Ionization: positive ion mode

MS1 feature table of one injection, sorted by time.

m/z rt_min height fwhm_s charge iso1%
594.577 16.92 2.9e1 4 - -
552.551 16.92 2.5e1 2 - -
660.633 16.92 2.1e1 12 - -
585.516 16.92 1.7e1 5 - -
688.659 16.92 1.6e1 2 - -
157.082 16.92 1.4e1 4 - -
539.529 16.92 1.2e1 4 - -
143.959 16.92 6.1e0 7 - -
702.716 16.93 1.4e1 5 - -
582.494 16.93 7.6e0 3 - -
594.596 16.94 3.0e1 5 - -
526.527 16.94 2.3e1 6 - -
273.169 16.95 2.8e1 5 1 25
616.577 16.95 1.8e1 6 - -
580.581 16.95 3.2e1 4 - -
414.282 16.95 2.3e1 6 - -
602.556 16.95 2.1e1 5 - -
644.612 16.95 2.0e1 6 - -
407.325 16.95 1.2e1 4 - -
523.495 16.95 1.2e1 4 - -
559.478 16.95 1.1e1 5 - -
149.023 16.96 2.4e1 7 - -
438.393 16.96 7.9e0 3 - -
594.603 16.97 2.5e1 3 - -
611.613 16.97 1.3e1 4 - -
658.506 16.97 7.2e0 5 - -
583.579 16.98 1.4e1 4 - -
579.567 16.98 1.4e1 5 - -
613.551 16.98 1.1e1 8 - -
105.954 16.98 1.1e1 4 - -
554.420 16.98 6.1e0 5 - -
668.689 16.98 5.1e0 3 - -
614.489 16.99 2.0e1 5 - -
360.332 17.00 3.0e1 3 - -
175.147 17.00 1.9e1 4 - -
303.307 17.00 1.5e1 3 - -
352.332 17.00 1.2e1 2 - -
498.503 17.00 9.1e0 5 - -
141.963 17.00 7.1e0 5 - -
193.159 17.01 2.6e1 5 - -
338.782 17.01 2.5e1 3 - -
520.472 17.01 1.4e1 5 - -
336.314 17.01 7.1e0 4 - -
158.961 17.01 1.2e1 3 - -
112.088 17.01 1.1e1 4 - -
124.082 17.01 8.1e0 5 - -
722.772 17.01 6.4e0 5 - -
588.539 17.02 2.8e1 6 - -
355.284 17.02 1.9e1 8 - -
615.554 17.02 1.8e1 3 - -
573.508 17.02 1.7e1 5 - -
661.640 17.02 1.1e1 4 - -
543.451 17.02 7.1e0 4 - -
552.535 17.03 2.9e1 6 1 55
377.317 17.03 8.1e0 4 - -
143.954 17.03 6.1e0 6 - -
590.553 17.04 3.4e1 6 - -
605.576 17.04 1.9e1 7 - -
633.614 17.04 1.7e1 2 - -
558.505 17.04 1.0e1 4 - -
139.987 17.04 4.1e0 5 - -
182.192 17.05 3.6e1 6 - -
576.543 17.05 3.1e1 5 - -
686.652 17.05 1.8e1 3 - -
611.523 17.05 1.4e1 4 - -
506.465 17.05 1.2e1 4 - -
644.607 17.06 3.2e1 14 - -
393.302 17.06 2.3e1 8 - -
587.524 17.06 2.0e1 5 - -
522.499 17.06 1.9e1 5 - -
149.027 17.06 1.5e1 8 - -
567.568 17.06 1.5e1 4 - -
582.589 17.06 3.7e1 4 - -
567.548 17.06 2.7e1 3 - -
103.957 17.06 2.5e1 3 - -
525.526 17.06 1.7e1 5 - -
562.516 17.07 3.4e1 4 - -
630.586 17.07 2.5e1 4 - -
563.526 17.07 2.4e1 4 - -
631.605 17.07 1.9e1 3 - -
560.513 17.07 1.8e1 3 - -
105.958 17.07 1.6e1 2 - -
617.606 17.07 1.5e1 3 - -
545.488 17.07 1.4e1 4 - -
731.761 17.07 7.1e0 4 - -
593.578 17.08 2.9e1 3 - -
524.511 17.08 2.5e1 3 - -
498.484 17.08 1.8e1 4 - -
575.403 17.09 2.0e1 6 - -
506.450 17.09 1.4e1 4 - -
597.632 17.09 1.2e1 3 - -
544.484 17.09 1.1e1 6 - -
530.463 17.09 1.0e1 7 - -
536.509 17.10 3.1e1 7 - -
588.556 17.10 2.9e1 5 - -
368.394 17.10 1.9e1 5 - -
488.351 17.10 1.4e1 3 - -
676.669 17.11 2.6e1 5 - -
662.639 17.11 2.6e1 4 - -
575.519 17.11 2.1e1 5 - -
647.616 17.11 1.8e1 4 - -
623.631 17.12 2.9e1 4 - -
547.488 17.12 1.7e1 5 - -
541.547 17.12 1.5e1 3 - -
136.026 17.12 1.1e1 5 - -
550.533 17.12 3.2e1 5 - -
565.552 17.12 2.8e1 4 - -
577.544 17.12 2.4e1 2 - -
562.530 17.13 3.4e1 5 - -
549.512 17.13 2.4e1 4 - -
512.521 17.13 2.0e1 3 - -
406.336 17.13 1.8e1 8 - -
686.633 17.13 1.8e1 3 - -
612.638 17.13 1.6e1 5 - -
619.432 17.14 1.5e1 4 - -
105.956 17.14 1.2e1 4 - -
582.598 17.15 3.8e1 8 1 43
605.582 17.15 2.5e1 17 - -
747.527 17.15 2.2e1 5 - -
243.123 17.15 8.1e0 5 - -
217.103 17.16 3.6e1 15 - -
579.551 17.16 3.4e1 5 - -
158.966 17.16 2.7e1 16 - -
678.687 17.16 2.5e1 4 - -
617.583 17.16 2.0e1 4 - -
694.687 17.16 1.8e1 3 - -
706.718 17.16 1.6e1 11 - -
565.544 17.17 2.5e1 8 - -
570.446 17.17 2.2e1 5 - -
643.576 17.17 2.1e1 4 - -
742.497 17.17 1.8e1 3 - -
408.350 17.17 1.3e1 4 - -
645.597 17.17 1.2e1 3 - -
564.548 17.17 3.5e1 4 - -
690.671 17.17 2.6e1 6 - -
595.599 17.17 2.4e1 4 - -
615.556 17.17 2.1e1 6 - -
441.297 17.18 3.6e1 7 - -
265.962 17.18 2.5e1 12 - -
570.459 17.18 2.4e1 7 - -
663.653 17.18 2.3e1 6 - -
147.934 17.18 1.6e1 7 - -
650.658 17.19 3.2e1 4 - -
567.571 17.19 2.5e1 7 - -
603.560 17.19 1.9e1 5 - -
575.403 17.20 2.4e1 6 - -
591.563 17.20 2.2e1 8 - -
678.701 17.20 2.2e1 4 - -
547.483 17.20 2.1e1 4 - -
686.214 17.20 1.8e1 8 - -
552.537 17.21 3.7e1 5 - -
604.565 17.21 3.3e1 4 - -
588.544 17.21 2.8e1 5 - -
577.541 17.21 2.3e1 4 - -
627.552 17.21 1.3e1 5 - -
149.934 17.21 1.3e1 8 - -
173.079 17.21 1.3e1 4 - -
689.161 17.21 1.0e1 4 - -
646.616 17.22 3.7e1 7 - -
684.201 17.22 3.5e1 5 - -
562.535 17.22 3.3e1 4 - -
590.561 17.22 3.3e1 5 - -
630.587 17.22 2.8e1 6 - -
648.629 17.22 2.8e1 3 - -
512.507 17.22 2.4e1 5 - -
419.319 17.22 2.0e1 5 - -
514.534 17.22 8.1e0 3 - -
438.376 17.23 1.6e1 9 - -
698.216 17.23 3.8e1 4 1 68
441.309 17.23 3.0e1 7 - -
129.989 17.23 2.4e1 19 - -
103.957 17.23 2.2e1 9 - -
575.522 17.23 2.0e1 6 - -
619.443 17.23 1.9e1 6 - -
708.505 17.23 1.6e1 4 - -
124.089 17.23 1.5e1 4 - -
712.233 17.23 9.1e0 4 - -
552.549 17.24 3.1e1 10 - -
250.177 17.24 1.4e1 5 - -
618.596 17.25 3.7e1 6 - -
616.573 17.25 2.8e1 7 - -
400.322 17.25 1.9e1 4 - -
450.384 17.25 1.2e1 5 - -
173.085 17.25 1.2e1 4 - -
217.108 17.26 3.0e1 4 - -
649.633 17.26 2.4e1 7 - -
421.327 17.26 2.1e1 4 - -
508.485 17.26 1.6e1 4 - -
529.425 17.26 1.0e1 3 - -
171.147 17.26 1.0e1 6 - -
538.528 17.27 3.2e1 4 - -
680.701 17.27 2.0e1 4 - -
518.445 17.27 1.6e1 4 - -
509.478 17.27 1.4e1 4 - -
184.985 17.27 8.3e0 4 - -
662.656 17.28 3.4e1 12 - -
524.511 17.28 3.0e1 14 - -
158.970 17.28 2.3e1 4 - -
466.410 17.28 1.4e1 3 - -
422.364 17.28 1.3e1 5 - -
